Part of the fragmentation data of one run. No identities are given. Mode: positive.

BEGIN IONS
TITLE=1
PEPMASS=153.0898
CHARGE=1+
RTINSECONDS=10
83.0605 4
94.0526 8
110.0713 100
111.0794 6
126.0423 11
153.0898 4
END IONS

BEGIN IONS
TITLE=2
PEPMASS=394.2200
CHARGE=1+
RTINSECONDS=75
86.0965 4
116.0706 4
150.0914 13
151.0949 12
164.1070 4
165.1106 6
181.1053 4
182.1177 5
183.1209 7
198.1124 3
199.1157 5
210.1125 6
211.1158 10
216.1233 8
217.1266 10
231.1421 3
231.1702 5
232.1738 7
264.1784 6
292.1730 4
308.1677 5
309.1799 7
310.1834 100
312.1991 3
322.1839 4
340.1948 25
358.2040 33
376.2152 14
END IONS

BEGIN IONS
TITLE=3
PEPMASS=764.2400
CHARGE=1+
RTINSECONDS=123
110.0601 3
138.0549 3
166.0499 84
194.0448 100
212.0554 64
END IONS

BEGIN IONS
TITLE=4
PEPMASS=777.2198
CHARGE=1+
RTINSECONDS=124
95.0491 3
110.0599 5
123.0440 5
137.0471 6
138.0549 4
153.0543 6
166.0499 91
181.0368 12
194.0447 100
196.0603 60
212.0553 35
224.0554 95
242.0657 19
END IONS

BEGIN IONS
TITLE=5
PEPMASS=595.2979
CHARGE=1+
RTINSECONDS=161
85.0398 4
86.0965 5
174.0762 4
221.1287 18
249.1234 7
251.1391 17
263.1389 100
269.1495 15
279.1336 12
287.1597 4
297.1438 5
511.2570 4
541.2661 4
END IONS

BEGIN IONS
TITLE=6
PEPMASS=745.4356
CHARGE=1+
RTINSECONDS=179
86.0965 29
179.0811 9
183.1488 5
188.0913 4
207.0763 50
209.0923 15
211.1444 5
219.0764 18
227.1026 11
229.1546 100
237.0868 50
242.1493 4
245.1119 6
255.0976 26
273.1079 30
292.1655 6
304.1647 11
320.1602 42
322.1749 9
332.1604 10
340.1871 6
342.2389 14
350.1712 33
358.1973 5
368.1823 7
386.1918 18
405.2493 5
417.2492 4
433.2437 18
435.2577 4
445.2445 10
463.2551 26
499.2777 8
661.3931 4
673.3924 5
691.4018 4
END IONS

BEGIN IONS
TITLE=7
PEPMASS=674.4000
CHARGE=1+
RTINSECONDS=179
86.0965 18
101.0711 5
120.0807 3
171.1128 4
183.1491 5
211.1443 5
221.1286 23
229.1546 100
249.1229 10
251.1388 39
263.1376 5
269.1492 32
279.1334 29
287.1590 5
297.1436 15
299.1695 7
342.2386 13
362.2076 11
392.2188 24
410.2288 8
620.3640 5
END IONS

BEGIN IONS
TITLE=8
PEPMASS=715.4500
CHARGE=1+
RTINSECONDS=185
86.0964 11
98.0600 7
120.0806 3
126.0549 9
136.0755 25
164.1067 11
183.1490 3
194.1174 11
195.1124 4
199.1797 5
212.1279 6
217.1333 7
227.1747 4
230.1385 13
233.1283 26
261.1229 14
261.1590 10
279.1326 6
291.1700 7
295.1650 11
309.1802 8
358.1774 4
376.1868 7
392.2176 12
489.2702 100
631.3128 12
661.3216 9
679.3337 6
END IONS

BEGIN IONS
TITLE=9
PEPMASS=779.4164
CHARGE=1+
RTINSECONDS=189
86.0965 32
120.0805 5
164.1073 3
179.0815 8
183.1495 7
207.0766 37
209.0919 13
209.1285 5
217.1338 3
219.0767 14
227.1029 9
229.1546 5
230.1390 3
237.0868 36
239.1392 9
242.1503 5
255.0972 18
263.1387 100
273.1079 19
292.1633 10
304.1647 9
320.1602 42
322.1761 13
332.1584 15
350.1711 34
368.1807 9
376.2235 14
386.1913 15
405.2497 3
433.2433 15
445.2440 7
463.2554 25
695.3765 5
END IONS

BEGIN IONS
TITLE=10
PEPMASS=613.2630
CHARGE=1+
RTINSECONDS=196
86.0964 12
147.0439 81
204.1019 100
218.1178 20
275.1755 27
302.1860 3
421.2120 36
613.2637 42
END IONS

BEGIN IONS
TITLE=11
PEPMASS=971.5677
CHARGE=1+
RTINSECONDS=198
86.0965 32
143.1178 3
157.0970 20
174.0761 6
183.1492 61
185.0921 20
201.1229 13
211.1442 58
221.1286 40
229.1547 100
233.1287 3
249.1231 26
251.1389 98
261.1228 9
269.1493 49
270.1812 8
279.1334 59
280.1654 34
287.1598 12
297.1431 21
298.1754 80
316.1862 40
362.2080 15
392.2182 45
393.2511 3
410.2294 8
411.2583 6
489.2724 6
526.3235 79
639.4070 8
671.3750 15
689.3892 10
917.5330 5
END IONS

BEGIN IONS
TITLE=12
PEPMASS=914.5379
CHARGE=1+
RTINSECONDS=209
80.0544 3
86.0965 100
115.0867 4
143.1181 4
157.0980 7
166.0865 4
183.1497 47
185.0926 19
197.1291 4
201.1241 6
211.1438 31
214.1543 5
226.1189 4
228.1702 5
242.1501 28
251.2176 3
263.1386 58
280.1645 6
284.1624 4
293.3462 4
298.1758 38
310.2127 6
327.2386 5
339.2061 6
350.1706 21
378.0294 4
393.0493 4
425.0616 4
452.2851 4
511.3282 5
539.3215 16
560.3077 43
563.7549 4
634.3936 4
652.4031 21
END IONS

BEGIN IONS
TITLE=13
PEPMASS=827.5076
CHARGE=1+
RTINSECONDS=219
86.0964 76
180.9260 3
183.1492 18
197.1297 4
211.1443 12
226.1183 14
242.1494 19
263.1385 100
263.1647 5
266.3344 3
297.7516 3
310.2126 3
311.2071 12
316.2313 4
339.2033 4
452.2849 7
473.2743 15
564.3745 3
565.3707 6
689.3283 3
END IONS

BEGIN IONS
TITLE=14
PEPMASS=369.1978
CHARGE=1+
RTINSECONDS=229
83.0492 10
128.8687 2
198.9600 2
207.0651 13
211.0648 2
225.0831 3
229.0747 50
241.1099 3
247.0847 14
258.0761 4
269.1062 21
281.0761 11
333.1733 26
351.1840 35
369.1945 100
END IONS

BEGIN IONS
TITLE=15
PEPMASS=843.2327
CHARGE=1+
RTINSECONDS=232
86.0966 6
106.1112 3
129.0347 3
145.0283 6
177.0545 15
199.0374 5
272.1255 3
343.0787 27
403.0971 3
432.4352 3
538.6814 3
547.5525 4
597.1577 52
709.3381 4
794.9177 4
843.2324 100
END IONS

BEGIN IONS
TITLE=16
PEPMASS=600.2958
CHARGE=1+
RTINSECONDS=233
81.0700 5
95.0856 4
168.0842 9
216.0563 3
231.0434 5
242.1209 6
264.1415 4
270.1030 10
275.2003 7
282.1518 27
344.1407 4
350.2149 13
368.2252 10
384.1715 23
385.1784 5
453.2417 100
525.2622 5
600.2939 3
END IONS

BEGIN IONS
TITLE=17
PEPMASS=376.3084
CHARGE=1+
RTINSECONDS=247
103.8603 10
183.1496 17
218.1551 16
263.1384 100
END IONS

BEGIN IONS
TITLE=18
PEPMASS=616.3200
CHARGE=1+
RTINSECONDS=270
95.0857 7
231.0437 7
256.1363 30
277.2166 6
340.2321 3
352.2328 3
358.1552 16
366.2462 6
384.2583 6
469.2735 100
541.2944 10
END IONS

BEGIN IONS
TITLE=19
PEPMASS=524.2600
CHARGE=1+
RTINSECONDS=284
81.0187 10
144.1289 3
362.2100 10
404.2227 21
524.2654 100
END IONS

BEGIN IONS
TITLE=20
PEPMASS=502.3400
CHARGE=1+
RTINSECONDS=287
81.0700 6
143.0311 2
160.0427 2
210.0734 2
340.2825 26
382.2931 55
412.3055 4
443.2144 2
466.3127 15
502.3353 100
END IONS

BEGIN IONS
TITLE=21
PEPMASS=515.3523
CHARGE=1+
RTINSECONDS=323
136.0756 10
165.0547 7
182.0816 9
188.0320 6
350.2668 100
442.2910 5
END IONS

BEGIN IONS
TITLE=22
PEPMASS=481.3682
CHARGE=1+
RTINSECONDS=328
86.0965 100
88.1121 3
348.3264 20
376.3211 4
END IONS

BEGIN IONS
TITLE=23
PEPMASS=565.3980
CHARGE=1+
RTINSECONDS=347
154.0841 3
188.0679 11
281.2930 1
282.2790 2
286.2497 1
309.3271 1
309.9247 1
310.3103 3
324.2577 1
362.0534 1
418.3279 7
434.3032 1
452.3139 19
565.3982 100
END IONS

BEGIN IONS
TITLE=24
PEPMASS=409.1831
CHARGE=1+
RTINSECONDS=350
116.0528 69
172.1155 100
204.0875 19
END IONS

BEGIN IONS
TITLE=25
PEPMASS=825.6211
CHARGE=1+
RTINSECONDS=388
119.9511 3
242.1541 25
243.1391 6
244.1702 4
260.1639 16
261.1486 3
270.1487 17
288.1585 48
298.1417 5
306.1690 23
307.1537 4
316.1535 18
334.1652 89
352.1760 100
END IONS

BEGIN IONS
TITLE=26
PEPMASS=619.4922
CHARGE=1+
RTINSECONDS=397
195.0996 27
235.1302 27
335.2194 82
341.8348 3
613.0441 3
619.4919 100
END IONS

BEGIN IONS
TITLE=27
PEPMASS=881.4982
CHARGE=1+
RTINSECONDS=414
104.9924 6
325.2108 6
533.2701 15
553.0123 4
557.2674 24
813.5109 100
838.1703 4
END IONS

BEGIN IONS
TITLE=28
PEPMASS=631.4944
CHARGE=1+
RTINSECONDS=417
306.1245 9
362.1888 21
418.2509 45
474.3133 100
530.3760 60
586.4389 58
631.4913 59
END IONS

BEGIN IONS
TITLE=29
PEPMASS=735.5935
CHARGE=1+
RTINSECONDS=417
84.0265 4
233.1290 6
251.1398 9
279.1336 76
297.1453 32
391.2601 100
409.2693 37
492.9262 4
521.3947 43
529.5495 5
735.5886 23
END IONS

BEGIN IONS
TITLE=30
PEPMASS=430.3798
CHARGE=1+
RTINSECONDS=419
90.9766 3
136.0883 5
137.0961 3
158.9642 3
164.0833 41
165.0911 92
166.0944 6
205.1225 13
430.3805 100
END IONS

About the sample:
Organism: Zea mays
MS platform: Q-Exactive
Preparation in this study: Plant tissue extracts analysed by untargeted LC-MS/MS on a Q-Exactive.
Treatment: uninoculated control
Time: time point T3
Material: seed
Project: Corn Time Laps II
Accession: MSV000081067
